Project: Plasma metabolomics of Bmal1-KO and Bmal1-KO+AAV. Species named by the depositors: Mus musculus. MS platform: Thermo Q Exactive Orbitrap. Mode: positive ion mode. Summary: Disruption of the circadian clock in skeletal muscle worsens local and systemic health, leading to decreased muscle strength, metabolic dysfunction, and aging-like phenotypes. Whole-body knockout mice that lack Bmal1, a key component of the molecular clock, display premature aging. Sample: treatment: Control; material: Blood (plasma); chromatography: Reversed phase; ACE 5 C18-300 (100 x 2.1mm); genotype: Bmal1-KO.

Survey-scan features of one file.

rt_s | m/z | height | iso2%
52 | 221.185 | 2.9e7 | 1
53 | 187.057 | 6.5e7 | 1
53 | 129.054 | 3.5e6 | -
53 | 203.031 | 2.9e6 | 8
53 | 104.107 | 1.3e8 | -
53 | 367.120 | 1.6e6 | -
53 | 99.044 | 1.1e6 | -
54 | 243.182 | 1.8e6 | 33
54 | 82.945 | 1.5e6 | -
54 | 116.071 | 2.4e8 | -
54 | 138.052 | 4.5e6 | -
54 | 159.062 | 1.2e6 | -
55 | 70.066 | 3.5e6 | -
56 | 129.066 | 1.7e6 | -
57 | 170.032 | 3.6e6 | 8
57 | 136.048 | 2.8e6 | -
57 | 154.058 | 8.4e6 | -
57 | 137.071 | 4.0e6 | 3
57 | 239.063 | 3.8e6 | 1
57 | 162.076 | 3.5e6 | -
58 | 90.055 | 2.2e6 | -
58 | 339.037 | 1.2e6 | -
58 | 132.076 | 4.1e8 | -
58 | 135.095 | 2.3e7 | -
58 | 217.081 | 1.4e7 | 1
58 | 133.074 | 4.6e6 | -
58 | 151.144 | 4.3e6 | -
58 | 317.055 | 3.4e6 | -
58 | 263.145 | 6.6e6 | -
58 | 249.155 | 4.4e6 | 1
58 | 337.060 | 2.6e6 | -
58 | 346.008 | 2.0e6 | -
58 | 76.076 | 5.3e6 | -
58 | 207.145 | 2.9e6 | -
58 | 193.154 | 2.8e6 | -
59 | 191.102 | 1.4e6 | -
59 | 227.124 | 2.5e6 | -
59 | 315.078 | 5.2e7 | 2
59 | 114.066 | 3.6e7 | -
59 | 331.053 | 8.0e6 | 8
59 | 190.118 | 1.2e6 | -
59 | 130.086 | 1.1e6 | -
60 | 138.055 | 1.7e7 | -
61 | 293.097 | 5.9e8 | 2
61 | 160.060 | 1.0e7 | 7
61 | 162.112 | 2.3e8 | 1
61 | 235.092 | 2.6e7 | -
61 | 247.092 | 3.7e6 | -
61 | 143.031 | 2.6e6 | -
61 | 103.039 | 2.0e6 | -
61 | 102.055 | 1.6e6 | -
61 | 173.092 | 1.5e6 | -
62 | 157.060 | 2.8e6 | -
62 | 127.050 | 1.2e6 | -
63 | 249.107 | 6.9e6 | 2
63 | 175.107 | 7.4e6 | -
63 | 177.086 | 5.4e6 | -
64 | 189.086 | 1.3e7 | 1
64 | 187.071 | 2.5e6 | -
64 | 131.081 | 1.1e6 | -
65 | 159.076 | 1.2e6 | -
65 | 185.042 | 1.8e6 | -
65 | 203.150 | 7.6e6 | -
66 | 148.096 | 1.3e6 | -
67 | 144.102 | 3.2e7 | -
67 | 287.196 | 1.5e6 | -
68 | 157.010 | 2.1e6 | -
70 | 226.118 | 2.6e6 | -
70 | 198.087 | 5.1e6 | -
70 | 174.087 | 2.8e6 | -
71 | 140.068 | 7.4e6 | -
71 | 118.086 | 9.1e8 | -
71 | 72.081 | 9.5e7 | -
71 | 186.105 | 1.4e6 | -
71 | 230.095 | 4.1e7 | 1
71 | 119.083 | 2.8e6 | -
71 | 459.183 | 1.6e6 | 15
72 | 252.077 | 2.6e6 | -
72 | 268.051 | 2.4e6 | -
72 | 232.090 | 1.8e6 | -
74 | 189.123 | 2.2e6 | -
74 | 217.118 | 1.1e6 | -
75 | 171.076 | 1.3e6 | 5
76 | 176.102 | 4.6e6 | -
76 | 157.024 | 1.2e6 | -
77 | 155.028 | 2.3e6 | -
77 | 113.021 | 1.6e6 | -
77 | 205.118 | 1.9e7 | 1
77 | 119.018 | 4.0e6 | -
77 | 148.096 | 1.6e7 | 1
77 | 118.050 | 2.6e6 | -
77 | 140.031 | 2.3e6 | -
77 | 190.963 | 1.8e6 | -
77 | 76.040 | 1.3e6 | -
78 | 128.023 | 2.7e6 | -
78 | 91.039 | 1.6e6 | -
79 | 205.028 | 2.8e6 | -
79 | 233.981 | 1.7e6 | -
80 | 130.086 | 3.3e7 | -
80 | 133.060 | 7.6e6 | 1
